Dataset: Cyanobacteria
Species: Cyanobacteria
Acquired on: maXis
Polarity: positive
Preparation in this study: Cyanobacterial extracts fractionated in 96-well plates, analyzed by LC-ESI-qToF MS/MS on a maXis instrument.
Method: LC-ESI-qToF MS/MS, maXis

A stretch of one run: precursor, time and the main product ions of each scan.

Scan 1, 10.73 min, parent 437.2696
172.115 79
184.889 61
185.155 65
226.951 100
230.986 55
235.086 58
248.056 55
300.972 58
301.219 53
320.867 67
321.871 67
323.125 76
398.371 55
434.186 42
434.289 36
435.228 48
435.473 55

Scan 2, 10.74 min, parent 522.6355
107.069 39
182.892 48
184.889 41
185.882 41
185.905 41
221.143 77
249.144 47
252.877 36
270.269 36
320.864 100
354.761 35
395.097 36
395.271 34
439.201 38
441.305 56
485.792 47
489.285 44
489.831 38
492.821 45
519.543 58
520.571 97
520.666 43

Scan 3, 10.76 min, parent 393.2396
158.964 100
226.949 57
235.156 36
254.874 27
257.077 33
323.201 29
325.059 23
325.207 33
343.230 32
354.161 29
390.881 32
391.205 34
391.251 29
391.322 29
391.353 31

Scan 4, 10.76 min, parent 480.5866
129.986 9
166.092 8
173.074 8
201.850 8
209.045 8
210.117 8
227.956 8
231.058 8
265.962 8
377.241 11
384.229 7
411.718 9
413.278 8
440.424 8
441.296 100
442.303 29
443.289 14
462.466 8
474.304 8
477.281 11
478.237 10
478.285 8

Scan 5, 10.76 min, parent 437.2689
129.069 47
135.004 58
173.074 64
185.889 53
226.951 54
252.883 46
253.872 50
299.219 66
299.337 70
300.955 58
320.878 57
322.867 100
357.220 64
371.190 93
400.228 61
434.249 72
434.295 64
435.220 57
435.274 49

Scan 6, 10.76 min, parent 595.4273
173.077 96
184.901 51
217.114 46
226.952 100
242.943 48
254.287 39
261.086 76
284.908 49
335.259 50
346.797 46
362.928 63
363.936 47
388.858 73
443.314 43
445.332 40
492.547 47
525.283 86
526.296 43
527.316 50
554.460 45
592.950 43
593.523 40

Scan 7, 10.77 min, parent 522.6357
93.919 26
108.083 38
184.890 35
185.886 30
209.117 28
252.868 29
303.132 36
320.861 100
321.861 51
357.227 26
441.294 77
454.211 27
456.308 32
477.238 28
485.801 29
486.301 28
486.814 41
503.316 32
518.543 27
519.386 30
520.332 43
520.586 33

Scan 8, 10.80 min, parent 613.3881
133.087 53
135.002 40
159.119 38
207.036 44
226.950 81
241.094 41
270.979 78
283.934 39
338.139 38
379.922 41
384.916 36
407.093 38
415.489 38
416.256 38
441.296 68
498.851 42
537.928 41
569.388 47
592.812 37
610.361 100
611.187 60
611.328 47

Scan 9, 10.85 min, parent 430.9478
127.152 3
141.130 3
141.167 7
149.025 4
150.125 3
158.964 11
226.950 100
227.995 4
229.970 3
265.961 4
294.938 8
309.101 4
320.867 4
362.927 4
371.235 3
415.250 5
429.246 4
429.317 12
429.385 4

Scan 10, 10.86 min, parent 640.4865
121.894 45
167.012 37
226.954 71
283.261 100
291.232 36
303.131 38
311.294 37
312.286 38
355.078 35
375.317 40
389.806 35
433.899 39
441.307 37
456.919 41
510.872 40
569.307 48
570.319 39
606.382 50
606.882 65
608.383 39
637.488 37
638.505 39

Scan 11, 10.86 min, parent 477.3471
133.085 65
134.999 60
149.023 95
279.132 53
293.174 75
303.204 60
306.083 60
307.973 60
331.838 67
339.039 60
347.222 60
438.071 73
441.246 63
456.162 68
459.272 62
474.472 75
475.259 50
475.295 100
475.389 40
475.459 63
475.782 68

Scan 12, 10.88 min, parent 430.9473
149.026 5
158.963 14
226.952 100
227.952 4
228.953 4
265.959 4
294.937 5
320.862 4
362.924 12
415.256 5
427.250 3
428.234 7
428.279 4
429.320 12

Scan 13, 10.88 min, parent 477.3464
133.085 54
158.968 66
186.883 49
209.039 59
221.148 55
228.268 59
299.005 49
300.983 68
357.155 57
371.223 54
373.204 62
438.304 49
441.298 99
459.274 100
474.319 82
474.810 58
475.096 58
475.222 51
475.299 72
475.348 57
475.461 100
475.793 82

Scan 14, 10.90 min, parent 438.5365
109.063 69
125.098 66
158.965 78
186.127 78
191.899 78
197.975 84
214.255 71
232.973 66
242.282 91
254.112 81
275.118 91
300.973 100
303.016 64
307.002 88
315.158 84
330.158 72
335.666 86
351.103 64
358.212 69
368.949 64
371.164 93
414.844 78

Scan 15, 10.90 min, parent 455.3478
147.153 49
170.050 41
184.891 44
185.894 53
189.019 48
252.876 49
254.039 49
256.968 61
267.101 46
315.169 52
320.863 65
321.870 43
346.236 41
371.185 41
385.188 47
452.486 100
452.778 43
453.211 31
453.284 78
453.478 52
453.513 43

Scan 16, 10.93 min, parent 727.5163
120.003 33
158.963 33
179.104 35
181.956 33
226.951 100
252.875 35
296.190 33
320.865 67
344.143 36
377.251 44
395.875 33
430.905 56
453.187 33
477.323 33
571.872 38
583.892 42
607.528 39
643.354 36
685.428 39
685.561 39
686.442 44
723.529 34

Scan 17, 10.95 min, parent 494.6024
90.975 8
103.029 12
137.016 9
157.005 9
167.141 11
226.951 57
226.992 9
270.272 8
284.302 11
327.932 8
362.925 18
380.796 8
384.943 10
395.168 8
453.769 8
455.127 10
455.312 100
456.320 26
456.412 10
489.812 9
492.149 12
492.555 14

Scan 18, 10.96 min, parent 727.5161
90.982 23
129.990 20
132.984 21
158.965 23
184.893 28
226.954 53
252.872 45
263.988 20
294.945 38
311.268 24
320.861 29
463.232 20
466.823 20
590.775 21
624.867 27
629.316 21
657.351 42
657.404 27
660.800 32
685.430 100
709.744 29
725.439 31

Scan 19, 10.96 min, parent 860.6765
223.076 9
226.952 33
244.925 8
253.877 8
265.959 22
320.875 8
362.932 11
367.205 8
371.043 8
420.962 8
424.485 8
438.506 9
439.507 14
441.297 100
442.305 25
448.549 8
455.321 15
461.371 8
524.831 10
773.182 8
795.500 9
841.828 9

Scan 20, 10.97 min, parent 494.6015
128.069 9
158.014 8
158.964 30
226.954 32
243.256 9
254.947 8
255.179 8
271.280 9
283.271 9
362.919 14
395.164 9
395.239 11
424.169 8
455.317 100
456.315 36
463.275 8
469.023 8
487.815 8
491.303 8
492.310 15
492.541 15
492.798 9

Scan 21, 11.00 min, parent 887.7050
136.011 7
226.953 19
227.214 7
227.979 6
229.014 6
243.935 6
362.927 17
372.904 7
455.172 8
455.311 100
456.321 39
457.319 12
457.399 7
464.842 6
471.309 6
523.638 7
576.937 7
589.865 7
683.100 6
720.860 6
815.503 9
870.536 6

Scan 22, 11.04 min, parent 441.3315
170.996 3
214.118 3
225.738 3
226.955 6
228.948 4
265.967 3
304.974 4
306.894 5
315.152 4
338.138 3
371.166 5
405.775 3
406.320 4
438.239 5
438.502 100
439.149 3
439.243 6
439.426 4
439.504 81

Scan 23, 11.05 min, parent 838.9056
129.990 14
197.978 12
216.919 11
226.951 100
227.951 17
300.962 11
325.227 11
356.203 12
362.930 20
430.911 19
431.917 13
469.917 12
498.896 12
537.908 17
566.886 32
634.871 17
665.352 11
702.863 38
703.865 12
773.479 12
835.476 12
835.553 14

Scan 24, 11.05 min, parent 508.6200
127.037 28
133.087 32
226.947 22
239.964 24
240.893 23
246.112 33
257.312 24
290.258 22
347.133 22
358.965 26
420.826 27
421.206 24
438.240 22
441.300 100
442.304 23
471.987 26
474.302 27
478.254 33
490.524 22
505.512 29
506.323 26
506.520 24

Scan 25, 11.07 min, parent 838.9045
122.094 10
158.961 35
159.967 9
174.077 8
226.951 100
242.922 8
257.194 9
265.964 8
272.207 10
294.940 18
362.927 18
401.927 8
430.911 12
566.889 38
567.892 9
584.252 8
634.870 35
702.859 18
702.934 9
770.848 10
821.813 9
835.014 9

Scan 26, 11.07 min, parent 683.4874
94.069 35
150.122 29
226.954 100
252.874 51
257.934 29
285.218 34
295.197 37
298.289 30
346.791 40
430.911 39
439.195 31
457.845 29
502.882 32
508.929 29
510.775 29
611.315 27
613.337 54
614.341 64
622.836 31
640.312 28
679.410 44
681.569 27

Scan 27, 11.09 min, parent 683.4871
172.895 39
173.073 42
197.966 40
202.987 41
226.954 100
243.929 37
249.150 44
250.181 42
265.075 48
265.960 39
296.944 41
313.025 41
333.126 46
371.165 68
379.930 45
438.507 43
458.987 40
478.058 44
566.891 42
597.322 48
613.354 68
614.325 39

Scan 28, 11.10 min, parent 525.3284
136.111 14
210.116 13
219.082 16
227.202 14
243.246 12
254.286 14
256.958 13
271.276 15
321.866 13
322.874 16
387.131 12
441.161 13
455.314 33
456.317 20
488.332 13
492.298 14
522.308 15
522.592 100
523.287 12
523.439 14
523.596 57
523.819 13

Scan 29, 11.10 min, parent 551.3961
122.103 42
129.985 42
135.124 41
230.117 37
239.231 38
254.279 35
265.967 98
307.149 38
330.849 45
362.919 36
367.223 46
464.872 43
481.255 100
486.075 44
487.264 37
492.532 45
503.263 37
508.270 44
513.307 36
531.984 37
535.372 36
549.578 68

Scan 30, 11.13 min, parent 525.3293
158.958 16
163.058 17
184.886 51
186.888 16
188.778 17
200.202 19
215.086 17
252.879 19
265.961 18
270.321 19
289.185 18
320.863 25
388.848 40
455.311 91
456.312 26
456.840 17
459.083 21
491.271 18
522.593 100
523.361 17
523.568 47
523.605 55

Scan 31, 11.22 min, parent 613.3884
122.094 63
158.963 70
173.149 63
226.951 100
263.129 60
283.260 64
287.151 61
298.290 69
320.871 63
362.930 64
363.178 63
371.165 69
441.237 57
484.348 70
559.370 60
582.826 59
595.548 60
609.889 59
610.638 60
611.341 97
611.405 96
611.865 89

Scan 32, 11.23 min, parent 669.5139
197.973 11
199.167 9
226.917 11
226.951 100
254.178 9
265.958 17
283.259 22
284.272 11
291.884 10
325.909 10
362.923 15
421.901 10
430.909 27
441.346 10
469.923 11
533.193 11
537.895 9
636.403 10
667.402 47
667.547 10
667.700 10
667.906 9

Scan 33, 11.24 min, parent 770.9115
158.963 30
226.952 100
227.950 18
247.107 7
265.964 8
341.220 7
343.879 7
352.836 7
362.924 7
430.913 16
469.928 7
495.851 9
498.900 30
499.914 12
507.133 7
566.889 17
570.994 7
634.875 8
702.857 8
703.787 7
703.874 7
739.275 13

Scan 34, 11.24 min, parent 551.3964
123.103 10
157.005 10
226.957 10
251.044 14
254.141 9
274.966 11
284.333 8
287.155 10
307.113 9
385.151 11
419.240 14
441.222 13
442.217 15
466.249 8
481.260 24
482.266 12
497.025 9
497.278 100
498.283 45
503.246 8
515.297 9
549.333 12

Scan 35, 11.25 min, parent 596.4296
158.959 10
226.952 27
254.283 7
297.339 8
362.920 12
391.203 8
441.223 11
442.220 8
461.777 7
497.277 100
498.280 26
509.265 11
525.283 16
528.303 7
528.916 7
539.623 7
553.350 12
553.450 13
554.450 9
555.348 7
594.521 21
594.644 8

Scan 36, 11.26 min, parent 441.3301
114.139 4
226.960 4
243.292 6
276.053 4
285.099 4
285.300 4
313.688 3
371.169 3
376.271 3
420.191 3
438.238 14
438.425 3
438.502 100
438.775 3
439.244 5
439.347 6
439.505 70

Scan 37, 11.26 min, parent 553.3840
108.085 5
197.967 4
221.137 5
243.169 5
256.959 4
259.081 4
284.293 5
441.216 12
442.222 6
443.226 4
469.919 4
487.323 5
497.278 100
498.282 25
513.359 4
535.353 4
538.302 5
550.558 5
550.631 21
551.354 55
551.599 7
551.627 10

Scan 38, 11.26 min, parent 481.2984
122.099 21
158.965 20
209.048 16
226.954 17
229.271 17
241.892 19
281.245 17
287.138 21
335.146 16
408.208 21
434.331 17
441.296 100
442.208 19
442.306 33
443.029 19
445.276 20
445.806 20
478.220 14
479.225 26
479.257 22
479.320 17

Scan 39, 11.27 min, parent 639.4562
108.080 70
184.892 44
208.171 43
226.952 100
230.067 47
232.981 52
257.144 42
309.032 48
323.257 46
339.014 47
363.031 42
369.049 42
401.932 49
432.914 44
460.866 44
492.502 49
541.316 50
569.309 71
572.521 45
636.425 65
637.380 76
637.454 54

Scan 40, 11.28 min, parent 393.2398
90.976 19
158.963 100
188.969 19
193.114 16
196.092 21
209.090 19
226.952 58
229.080 21
242.282 17
243.932 19
248.183 30
256.960 31
257.092 22
282.922 18
284.833 25
322.906 21
353.161 19
382.992 17
390.356 17
391.178 33
391.236 35
391.722 24

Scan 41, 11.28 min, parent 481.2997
111.042 22
158.960 24
164.921 21
174.992 24
188.060 27
209.042 22
264.939 24
265.965 33
270.310 22
275.124 22
303.131 26
323.121 21
324.037 21
396.220 24
433.356 21
439.133 22
441.296 100
441.362 25
442.290 53
443.308 25
478.319 25
479.744 31

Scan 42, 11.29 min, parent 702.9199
90.976 7
158.963 24
226.950 100
243.128 9
258.914 7
270.163 7
323.192 7
325.213 7
362.924 25
363.944 8
393.902 9
401.940 9
430.912 72
430.969 7
498.899 15
498.948 7
530.838 7
551.351 9
563.840 8
566.890 13
669.962 10
701.392 12

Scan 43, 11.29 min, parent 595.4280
158.964 51
226.951 51
253.880 23
269.180 24
270.310 27
271.155 24
294.931 36
294.962 28
312.322 46
362.932 54
389.857 46
456.835 55
492.552 36
497.272 28
516.486 24
525.285 100
526.287 39
527.191 23
552.581 27
553.449 47
555.039 23
593.349 45

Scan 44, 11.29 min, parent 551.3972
209.038 54
214.995 52
244.134 56
258.159 60
258.191 53
309.126 61
331.182 56
351.182 54
385.157 52
416.974 53
481.254 100
481.327 74
482.256 54
482.336 55
483.258 52
489.261 53
497.283 91
519.815 60
534.577 62
548.340 55
548.528 49
548.571 60

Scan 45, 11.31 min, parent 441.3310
102.022 3
122.094 3
226.951 8
231.079 4
275.167 4
304.984 3
306.898 3
333.842 3
341.767 3
371.161 4
377.089 3
406.212 3
437.237 14
438.239 12
438.503 100
438.804 3
439.235 5
439.278 3
439.330 6
439.505 74

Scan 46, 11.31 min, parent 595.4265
158.976 35
183.110 48
185.891 35
199.091 45
226.949 76
265.967 32
268.299 33
362.922 100
427.318 33
428.153 37
438.416 32
459.897 40
469.242 32
507.572 35
509.263 57
525.288 71
526.292 37
550.597 32
553.448 42
558.566 34
592.439 35
593.365 52

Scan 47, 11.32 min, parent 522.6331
149.018 27
158.970 37
177.118 45
183.962 30
184.889 30
205.085 28
225.143 30
250.953 28
270.277 100
282.310 27
320.871 30
388.845 41
453.209 29
455.312 43
456.315 40
488.324 30
503.326 51
519.335 33
519.555 47
520.260 38
520.323 32
520.565 50

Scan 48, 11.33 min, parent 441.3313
186.220 4
199.097 4
221.131 4
225.075 5
231.024 4
232.979 4
261.136 6
265.967 6
278.754 5
283.175 4
284.289 4
304.969 5
312.698 5
351.201 6
367.697 4
371.154 4
435.231 4
438.242 19
438.504 100
439.287 4
439.323 8
439.507 71

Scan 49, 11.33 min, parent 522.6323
184.892 56
186.021 24
187.054 25
198.221 26
226.959 26
252.873 29
271.276 29
276.000 28
320.872 46
329.165 25
329.859 24
359.143 25
369.206 27
442.312 44
455.311 100
456.838 25
476.885 24
486.317 24
519.554 36
519.829 24
520.333 25
520.579 35

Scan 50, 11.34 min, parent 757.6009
158.964 39
200.979 39
216.920 39
226.947 84
265.958 60
278.153 37
294.949 36
320.868 41
368.884 40
377.170 39
416.881 38
430.922 58
450.907 37
469.923 34
505.391 36
624.528 42
625.762 38
671.361 38
717.461 35
754.555 38
755.456 100
755.753 35

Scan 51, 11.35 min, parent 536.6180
122.098 25
165.012 13
226.949 26
254.287 14
265.962 100
276.949 14
284.290 21
294.951 13
329.244 15
340.374 15
374.877 14
401.929 15
402.950 18
469.324 32
469.371 14
470.334 16
471.790 22
529.340 13
533.529 15
533.573 23
534.317 14
534.556 35

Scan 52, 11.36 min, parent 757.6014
158.962 64
200.951 21
221.074 21
226.951 72
331.128 19
337.136 18
355.074 19
362.927 27
388.849 37
426.203 19
429.813 24
445.972 21
475.000 20
485.798 19
486.922 20
488.860 19
503.883 18
542.940 18
554.893 19
566.887 18
624.004 18
755.450 100

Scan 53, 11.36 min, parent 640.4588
109.111 39
123.101 39
129.985 42
283.264 47
294.275 40
309.101 40
336.932 39
391.206 44
401.940 39
404.929 41
413.249 39
439.913 41
451.223 40
469.280 43
534.838 41
569.307 100
570.317 82
593.301 42
613.359 48
637.349 42
637.385 73
638.352 40

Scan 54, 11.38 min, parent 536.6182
158.968 48
200.976 41
214.074 46
215.097 45
225.062 42
226.950 51
230.936 61
241.001 47
265.956 68
270.314 58
278.816 40
284.293 91
285.291 76
318.800 52
419.305 42
457.837 44
469.328 81
485.294 45
533.579 65
534.337 56
534.573 100
534.847 52

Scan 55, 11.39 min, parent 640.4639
108.082 39
122.095 42
146.096 50
158.968 42
195.099 38
200.122 47
226.949 100
239.043 39
268.957 38
271.155 50
287.144 46
301.162 38
430.908 40
430.952 38
435.957 40
513.271 43
554.293 47
569.315 53
577.328 55
583.306 46
609.870 45
637.387 56

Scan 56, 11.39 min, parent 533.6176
107.073 56
110.031 40
111.096 39
129.988 39
130.126 42
158.965 58
173.071 38
226.952 100
243.938 49
254.276 73
255.289 38
265.964 65
280.267 44
284.292 96
285.301 40
308.363 52
388.844 39
397.226 39
456.327 57
491.260 42
530.874 40
531.361 44

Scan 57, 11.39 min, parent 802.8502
158.960 9
211.121 10
226.950 100
227.949 10
292.932 9
362.923 16
394.945 9
430.916 17
432.917 9
441.308 9
498.902 22
634.446 9
647.564 10
669.160 9
721.302 10
732.415 14
733.531 9
737.496 20
772.887 10
799.489 31
800.169 9
800.480 16

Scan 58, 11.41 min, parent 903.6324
98.061 9
132.986 10
134.997 9
158.967 9
226.951 100
270.982 8
297.089 8
311.292 13
333.254 8
362.927 18
430.910 16
431.929 8
447.917 7
455.315 12
456.281 8
630.880 9
634.873 16
702.865 21
769.800 9
770.854 15
771.842 8
838.838 11

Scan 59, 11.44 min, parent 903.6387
158.962 21
216.920 8
226.951 100
243.948 8
245.102 8
265.968 8
270.988 8
311.294 13
362.926 36
430.913 28
498.896 18
507.285 8
563.075 8
567.892 8
634.881 18
637.875 10
661.325 10
702.865 9
714.735 8
770.853 16
837.716 8
838.839 12

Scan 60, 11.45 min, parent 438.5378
115.032 73
135.006 58
165.010 76
167.002 65
186.220 51
214.249 100
230.106 68
235.073 65
243.277 56
289.185 61
300.994 51
315.153 56
321.296 68
342.389 51
360.800 56
371.168 82
373.195 77
375.194 59
435.692 59
436.281 51
